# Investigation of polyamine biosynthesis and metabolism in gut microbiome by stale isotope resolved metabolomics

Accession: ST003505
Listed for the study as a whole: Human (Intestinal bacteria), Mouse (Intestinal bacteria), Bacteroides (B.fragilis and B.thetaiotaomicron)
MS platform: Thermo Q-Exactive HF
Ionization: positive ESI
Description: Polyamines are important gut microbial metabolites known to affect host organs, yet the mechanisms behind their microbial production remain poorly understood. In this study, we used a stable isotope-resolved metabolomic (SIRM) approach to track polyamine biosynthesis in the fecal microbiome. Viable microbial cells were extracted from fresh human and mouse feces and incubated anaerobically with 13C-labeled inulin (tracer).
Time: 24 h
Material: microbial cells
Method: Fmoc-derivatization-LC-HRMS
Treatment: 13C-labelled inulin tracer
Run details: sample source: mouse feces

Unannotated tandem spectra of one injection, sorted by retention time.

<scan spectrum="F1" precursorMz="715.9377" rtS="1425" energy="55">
<masses>61.2237 72.6464 77.4984 86.5626 92.4524 101.6035 105.4714 111.0668 126.4392 143.6096 202.4006 241.7154 245.3279 290.9081 657.6779</masses>
<heights>0.738 0.817 0.665 0.650 0.704 0.707 0.814 0.751 0.914 0.830 0.839 0.813 1.000 0.847 0.976</heights>
</scan>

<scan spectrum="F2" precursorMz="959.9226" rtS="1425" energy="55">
<masses>95.1111 178.9533 204.9925 215.1755 261.1773 752.1339 858.7009</masses>
<heights>0.681 0.928 0.844 0.780 0.766 1.000 0.967</heights>
</scan>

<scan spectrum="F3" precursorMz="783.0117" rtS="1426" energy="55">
<masses>69.5009 99.7686 101.8225 118.5641 133.1826 143.4666 160.7946 182.7261 246.3467 309.8440 508.5392 742.7421</masses>
<heights>0.757 0.800 1.000 0.874 0.775 0.770 0.815 0.758 0.819 0.883 0.963 0.904</heights>
</scan>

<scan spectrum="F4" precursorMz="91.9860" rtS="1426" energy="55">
<masses>52.4956 54.9398 59.1412 62.4330 66.9147 67.9532</masses>
<heights>0.984 0.864 0.805 1.000 0.876 0.958</heights>
</scan>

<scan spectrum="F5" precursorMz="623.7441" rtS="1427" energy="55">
<masses>51.1622 54.1742 55.5272 63.1112 66.5564 67.7702 71.3276 111.0377 116.4437 122.3599 125.9930 138.4112 154.3774 182.5773 337.0076</masses>
<heights>0.792 0.640 0.687 0.774 0.856 0.810 1.000 0.922 0.836 0.975 0.932 0.903 0.859 0.901 0.885</heights>
</scan>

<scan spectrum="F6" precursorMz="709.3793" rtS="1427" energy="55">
<masses>124.9705 128.8676 133.9002 159.0302 324.7362</masses>
<heights>0.836 0.774 0.879 0.845 1.000</heights>
</scan>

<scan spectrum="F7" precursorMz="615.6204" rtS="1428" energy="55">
<masses>57.0304 61.9435 69.0351 80.0812 121.0412 196.1629 295.8522 381.1500 526.9852 528.4290 556.2500</masses>
<heights>0.741 0.803 0.772 0.899 0.933 0.933 0.880 0.865 0.904 1.000 0.901</heights>
</scan>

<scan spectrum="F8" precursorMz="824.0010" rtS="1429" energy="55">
<masses>58.2602 60.7115 68.5537 84.2673 109.1784 145.6355 173.1684 187.1103 199.7384 456.3643</masses>
<heights>0.792 0.825 0.931 0.838 0.788 0.912 0.861 0.972 1.000 0.996</heights>
</scan>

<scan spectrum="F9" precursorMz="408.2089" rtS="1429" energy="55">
<masses>71.9727 102.8695 226.9313 263.1900</masses>
<heights>0.900 0.849 0.954 1.000</heights>
</scan>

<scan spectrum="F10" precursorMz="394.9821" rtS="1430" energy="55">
<masses>76.7050 84.6938 84.7193 88.8983 141.0107 157.5398</masses>
<heights>0.969 0.814 0.958 0.834 1.000 0.849</heights>
</scan>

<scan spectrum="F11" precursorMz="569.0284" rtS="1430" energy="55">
<masses>57.6975 72.2309 73.1506 107.3401 114.4264 241.2265</masses>
<heights>0.719 0.709 1.000 0.837 0.736 0.934</heights>
</scan>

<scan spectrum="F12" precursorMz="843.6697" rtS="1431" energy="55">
<masses>59.0141 198.0612 239.2741 411.2924 684.2183 747.5192</masses>
<heights>0.766 1.000 0.808 0.856 0.985 0.996</heights>
</scan>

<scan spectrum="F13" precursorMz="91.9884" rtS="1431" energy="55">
<masses>50.7318 51.5729 54.2275 59.0916 60.9730 63.1884 64.3860 64.8755 77.3182 86.2719</masses>
<heights>0.649 0.652 0.758 0.749 0.796 0.786 1.000 0.811 0.749 0.858</heights>
</scan>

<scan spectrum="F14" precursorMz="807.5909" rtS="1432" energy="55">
<masses>108.0370 257.8463 274.2650 399.9505</masses>
<heights>0.770 0.791 1.000 0.788</heights>
</scan>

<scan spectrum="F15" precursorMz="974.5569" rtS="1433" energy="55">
<masses>202.2369 382.9607 438.4984 805.9030</masses>
<heights>0.836 0.976 0.804 1.000</heights>
</scan>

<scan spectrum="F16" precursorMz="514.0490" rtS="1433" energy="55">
<masses>60.4785 62.3558 85.6854 111.4519</masses>
<heights>0.894 0.948 0.938 1.000</heights>
</scan>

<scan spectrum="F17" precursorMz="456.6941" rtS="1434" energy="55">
<masses>63.0147 65.0269 96.9003 117.0129 126.9566</masses>
<heights>0.769 0.850 0.853 1.000 0.848</heights>
</scan>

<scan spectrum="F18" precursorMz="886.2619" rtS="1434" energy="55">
<masses>80.9713 170.9864 332.1364 386.3918</masses>
<heights>0.899 0.923 0.963 1.000</heights>
</scan>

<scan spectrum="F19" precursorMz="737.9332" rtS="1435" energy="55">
<masses>78.8894 206.0182 240.9497 529.3545</masses>
<heights>0.873 0.912 1.000 0.930</heights>
</scan>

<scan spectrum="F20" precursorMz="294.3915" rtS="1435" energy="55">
<masses>78.8653 79.4888 89.3689 119.7100 273.7262</masses>
<heights>0.916 0.992 1.000 0.927 0.967</heights>
</scan>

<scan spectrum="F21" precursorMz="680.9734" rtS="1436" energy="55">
<masses>167.1911 229.1992 240.8372 447.9497 520.1406</masses>
<heights>0.962 0.975 0.815 0.854 1.000</heights>
</scan>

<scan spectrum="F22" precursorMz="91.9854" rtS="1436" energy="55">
<masses>58.8251 59.0835 62.6704 79.6301 80.5425 86.4465</masses>
<heights>0.878 0.891 0.803 1.000 0.980 0.922</heights>
</scan>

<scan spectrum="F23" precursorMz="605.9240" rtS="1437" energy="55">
<masses>117.9494 145.0508 163.1882 178.1674 201.1210 443.8084</masses>
<heights>0.895 0.816 0.769 0.794 0.989 1.000</heights>
</scan>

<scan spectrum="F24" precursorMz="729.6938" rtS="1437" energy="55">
<masses>52.5407 53.0089 64.3720 68.4968 109.6284 126.4206 146.3859 211.3787 349.0569 366.3969</masses>
<heights>0.649 0.686 0.745 0.738 0.858 0.818 1.000 0.884 0.772 0.845</heights>
</scan>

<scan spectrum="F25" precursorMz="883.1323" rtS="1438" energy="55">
<masses>65.7467 66.4093 84.5294 85.3194 187.0345 485.0014 762.0024</masses>
<heights>0.752 0.775 0.808 0.660 0.768 1.000 0.879</heights>
</scan>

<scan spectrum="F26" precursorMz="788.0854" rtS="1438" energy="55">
<masses>69.8640 75.9456 80.2793 81.4755 85.2201 100.6531 100.7957 108.5638 165.6757 277.5931 278.8060</masses>
<heights>0.719 0.733 0.748 0.745 0.722 0.911 0.727 0.765 0.819 0.939 1.000</heights>
</scan>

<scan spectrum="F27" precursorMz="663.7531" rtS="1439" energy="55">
<masses>83.9816 281.1606 312.2623 489.3130 567.6580</masses>
<heights>0.856 0.916 0.900 1.000 1.000</heights>
</scan>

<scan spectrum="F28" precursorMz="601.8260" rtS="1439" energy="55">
<masses>76.9735 466.2447 516.0623 540.5147</masses>
<heights>0.760 0.893 1.000 0.973</heights>
</scan>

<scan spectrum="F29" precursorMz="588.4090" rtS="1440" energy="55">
<masses>67.7905 70.1371 70.4319 74.1729 169.4117 203.4117 215.1129 280.4051 291.6386 554.5060</masses>
<heights>0.724 0.662 0.725 0.735 0.770 0.765 0.858 0.835 0.836 1.000</heights>
</scan>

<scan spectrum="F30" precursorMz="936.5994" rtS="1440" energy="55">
<masses>77.8909 79.8741 157.9252 419.8158 634.8911</masses>
<heights>0.780 0.813 0.923 1.000 0.988</heights>
</scan>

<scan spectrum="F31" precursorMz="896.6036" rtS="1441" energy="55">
<masses>68.5414 87.6914 102.3667 111.8281 477.2340 594.5565 759.2476</masses>
<heights>0.764 0.920 0.858 1.000 0.836 0.928 0.833</heights>
</scan>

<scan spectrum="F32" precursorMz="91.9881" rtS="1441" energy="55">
<masses>66.5296 73.1930 85.1913</masses>
<heights>0.815 0.941 1.000</heights>
</scan>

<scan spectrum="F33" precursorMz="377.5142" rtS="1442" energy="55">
<masses>53.8711 56.0911 71.0037 87.1707 109.9499 168.0539 253.4388 277.6610</masses>
<heights>0.756 0.840 0.813 0.862 0.975 0.894 0.958 1.000</heights>
</scan>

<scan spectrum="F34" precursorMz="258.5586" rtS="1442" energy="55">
<masses>51.1124 62.2045 68.2656 128.7167 151.8297 181.9122 194.8481 204.3079 217.2965</masses>
<heights>0.601 0.901 0.855 0.836 0.850 1.000 0.895 0.932 1.000</heights>
</scan>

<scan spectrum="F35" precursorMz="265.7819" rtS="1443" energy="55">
<masses>82.7986 91.3956 112.9955 150.9074 152.4615 159.6576 172.4633 206.6951</masses>
<heights>0.750 0.869 0.935 0.901 0.922 0.801 0.808 1.000</heights>
</scan>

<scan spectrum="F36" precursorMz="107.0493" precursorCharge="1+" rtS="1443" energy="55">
<masses>71.7112 105.5100</masses>
<heights>1.000 0.754</heights>
</scan>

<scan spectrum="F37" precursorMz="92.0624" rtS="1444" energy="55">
<masses>53.3450 53.7577 58.9215 59.4017 65.2148 72.1884 79.5695</masses>
<heights>0.795 0.939 1.000 0.882 0.907 0.985 0.945</heights>
</scan>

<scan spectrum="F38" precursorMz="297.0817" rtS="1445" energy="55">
<masses>50.4123 69.1636 133.8726 213.2685</masses>
<heights>0.699 0.981 0.900 1.000</heights>
</scan>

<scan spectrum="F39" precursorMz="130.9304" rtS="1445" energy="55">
<masses>64.0692 65.0624 69.3938 127.3792</masses>
<heights>0.848 1.000 0.784 0.777</heights>
</scan>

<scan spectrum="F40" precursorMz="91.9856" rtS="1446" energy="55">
<masses>50.5320 84.5901 90.4452</masses>
<heights>0.821 0.845 1.000</heights>
</scan>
